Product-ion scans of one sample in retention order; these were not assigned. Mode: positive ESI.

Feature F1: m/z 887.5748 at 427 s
50-100%: 887.5745
0-15%: 645.3458	646.3506	299.2461	647.3533	300.2482	524.4732

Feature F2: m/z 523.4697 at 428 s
50-100%: 523.4696
15-50%: 95.0541	109.0718	137.1065
0-15%: 81.0359	123.0901	85.0679	97.0703	151.1245	67.0209	125.1035	71.0497	83.0520	111.0885	96.0575	69.0328	169.1131	520.2993	208.1958	124.0935	207.1917	110.0737	521.2346

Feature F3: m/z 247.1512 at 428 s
50-100%: 124.0596
15-50%: 148.0629
0-15%: 165.0903	107.0314	154.0486	125.0611	120.0525

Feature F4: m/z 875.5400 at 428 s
50-100%: 875.5402
0-15%: 299.2470	873.5524	523.4734	789.4679	662.3926	803.4921	790.4734	872.6027	449.2530	705.4145

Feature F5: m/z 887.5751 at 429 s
50-100%: 887.5748
0-15%: 645.3455	646.3495	299.2460	300.2505	647.3528	524.4734

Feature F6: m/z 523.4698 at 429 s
50-100%: 523.4689
15-50%: 95.0558	81.0365	109.0713	137.1056
0-15%: 85.0677	207.1926	123.0893	151.1248	225.2061	121.0724	111.0873	86.0732

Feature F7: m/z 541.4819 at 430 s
50-100%: 299.2463
15-50%: 300.2502	523.4680
0-15%: 95.0543	524.4733	311.2831	81.0361	109.0715	243.2171	123.0901	283.2486	256.2484	301.2538

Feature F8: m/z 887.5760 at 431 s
50-100%: 887.5753
0-15%: 645.3472	646.3504	299.2464	647.3562	300.2475	524.4725

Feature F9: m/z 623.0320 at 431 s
50-100%: 540.0040	623.0318
15-50%: 477.9850	558.0153	475.9885	393.9637	455.9828
0-15%: 415.9667	413.9710	331.9435	541.0060	351.9510	289.9300	457.9782	333.9418	353.9485	395.9582	269.9218

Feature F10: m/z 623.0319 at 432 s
50-100%: 540.0038	623.0313
15-50%: 477.9848	558.0148	393.9637	475.9903	455.9832
0-15%: 415.9662	413.9717	331.9442	541.0059	351.9512	289.9326	457.9791	353.9467	290.9158	333.9390	287.9352	395.9618	291.9271	125.9645	329.9497	391.9673	269.9227

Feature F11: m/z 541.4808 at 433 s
50-100%: 299.2467
15-50%: 300.2490
0-15%: 523.4712	524.4744	243.2160	95.0536	256.2491	109.0719	123.0893	97.0700	85.0676	311.2817	301.2525

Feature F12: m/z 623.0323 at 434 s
50-100%: 540.0045	623.0318
15-50%: 477.9863	558.0151	393.9639	475.9889	455.9821
0-15%: 413.9705	415.9667	331.9432	351.9514	541.0092	289.9311	457.9771	373.9566	269.9233	395.9608	290.9151	478.9839	353.9489	125.9641

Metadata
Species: Bacillus sp.
Acquired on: impact HD
Preparation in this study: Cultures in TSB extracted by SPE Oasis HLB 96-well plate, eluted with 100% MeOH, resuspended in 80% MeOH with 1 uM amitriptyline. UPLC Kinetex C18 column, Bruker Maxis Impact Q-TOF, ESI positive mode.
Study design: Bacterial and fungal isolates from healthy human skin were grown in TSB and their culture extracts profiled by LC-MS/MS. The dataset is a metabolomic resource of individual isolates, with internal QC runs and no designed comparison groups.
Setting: human skin isolate
Medium: TSB
Material: culture extract of skin isolate
Extract: SPE HLB, 100% MeOH elution
Title: Human Skin Microbiome Isolates
